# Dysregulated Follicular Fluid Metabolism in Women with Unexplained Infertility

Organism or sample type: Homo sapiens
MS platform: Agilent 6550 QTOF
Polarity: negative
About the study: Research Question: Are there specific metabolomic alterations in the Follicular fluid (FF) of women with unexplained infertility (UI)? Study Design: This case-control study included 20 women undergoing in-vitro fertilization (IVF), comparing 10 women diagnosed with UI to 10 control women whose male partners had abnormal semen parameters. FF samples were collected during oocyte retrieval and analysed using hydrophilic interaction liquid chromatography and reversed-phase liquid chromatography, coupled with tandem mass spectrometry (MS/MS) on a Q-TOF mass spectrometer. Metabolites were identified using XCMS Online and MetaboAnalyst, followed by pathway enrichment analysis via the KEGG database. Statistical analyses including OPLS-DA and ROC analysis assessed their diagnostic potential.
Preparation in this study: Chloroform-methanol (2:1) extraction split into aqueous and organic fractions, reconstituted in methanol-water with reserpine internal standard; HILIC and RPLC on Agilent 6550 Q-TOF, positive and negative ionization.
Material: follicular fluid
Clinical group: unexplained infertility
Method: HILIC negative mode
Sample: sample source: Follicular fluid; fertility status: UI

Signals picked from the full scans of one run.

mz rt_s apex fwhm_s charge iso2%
186.9731 831 4.0e2 12 - -
175.0392 832 5.9e2 12 - -
218.9898 833 7.0e2 16 - -
272.9375 833 5.1e2 18 - -
199.8051 833 4.1e2 24 - -
233.9232 833 3.7e2 6 - -
133.0136 836 2.4e2 6 - -
300.9858 837 5.6e2 10 - -
118.0302 838 3.9e2 9 - -
299.0018 838 3.3e2 11 - -
215.0006 840 5.9e2 7 - -
252.9397 841 4.6e2 9 - -
136.8660 842 6.1e2 12 - -
245.0484 842 3.4e2 7 - -
219.8462 843 4.2e2 15 - -
128.0343 843 4.1e2 4 - -
212.9675 844 5.7e2 10 - -
283.2638 844 4.8e2 52 - -
417.0756 844 3.9e2 10 - -
200.9978 844 3.9e2 17 - -
286.9128 844 3.8e2 8 - -
264.9891 844 3.6e2 5 - -
401.0010 844 2.8e2 8 - -
272.9346 845 6.9e2 21 - -
147.0286 847 5.2e2 16 - -
300.9928 848 5.3e2 10 - -
644.2474 848 3.2e2 12 - -
254.9816 849 4.1e2 9 - -
301.9317 850 4.3e2 22 - -
162.0191 851 6.4e2 21 - -
236.9177 852 9.3e2 12 - -
314.9019 852 6.3e2 16 - -
326.1859 852 4.6e2 16 - -
255.2329 853 6.0e2 19 - -
277.9317 853 3.2e2 10 - -
235.9217 853 3.1e2 16 - -
229.0532 854 3.4e2 8 - -
135.8932 855 6.6e2 12 - -
163.0028 855 4.5e2 15 - -
220.9840 855 3.8e2 6 - -
278.9306 856 4.4e2 25 - -
173.9563 856 3.7e2 7 - -
182.9864 856 3.4e2 8 - -
214.9939 858 5.5e2 12 - -
170.9887 859 6.3e2 29 - -
170.8336 859 4.2e2 13 - -
236.9214 860 7.4e2 7 - -
343.9943 860 5.0e2 34 - -
449.3097 861 9.1e2 56 - -
214.9144 861 4.7e2 31 - -
245.0480 861 4.6e2 12 - -
413.2012 861 3.4e2 19 - -
302.9283 862 8.4e2 98 - -
255.2302 862 6.6e2 20 - -
282.9990 863 4.9e2 35 - -
254.9847 863 4.5e2 15 - -
275.9361 863 3.9e2 8 - -
176.0122 864 4.7e2 26 - -
147.0295 865 4.6e2 21 - -
219.8453 865 3.5e2 11 - -
252.9407 866 5.6e2 20 - -
210.9267 867 6.3e2 6 - -
288.9087 867 3.1e2 9 - -
266.9887 868 3.6e2 9 - -
311.9074 868 3.5e2 11 - -
128.8918 871 5.5e2 21 - -
215.0058 872 6.2e2 19 - -
300.9915 872 4.0e2 23 - -
312.1723 873 5.8e2 37 - -
233.9258 877 7.1e2 24 - -
162.0197 877 5.0e2 11 - -
170.8332 877 3.0e2 13 - -
215.0052 879 5.8e2 5 - -
128.0103 879 4.2e2 25 - -
188.9652 879 3.4e2 8 - -
158.8461 880 4.9e2 7 - -
158.9409 880 3.8e2 5 - -
176.0106 881 5.0e2 18 - -
196.9845 881 4.4e2 11 - -
186.9735 882 5.1e2 43 - -
220.9836 882 4.8e2 21 - -
288.9071 882 4.1e2 8 - -
197.0059 882 2.9e2 7 - -
212.9528 883 5.1e2 9 - -
118.0273 883 3.3e2 7 - -
169.0137 884 4.8e2 17 - -
142.9728 884 3.5e2 11 - -
316.9016 884 2.6e2 8 - -
212.0023 886 6.0e2 93 - -
326.1880 886 5.6e2 45 - -
268.8995 886 4.1e2 9 - -
298.9936 886 3.8e2 8 - -
190.9956 886 3.6e2 15 - -
232.9863 887 5.7e2 18 - -
194.9029 887 5.3e2 11 - -
417.0716 887 3.8e2 11 - -
329.9216 887 2.4e2 11 - -
401.0005 888 4.3e2 8 - -
175.0421 889 9.3e2 44 - -
118.0301 889 5.6e2 17 - -
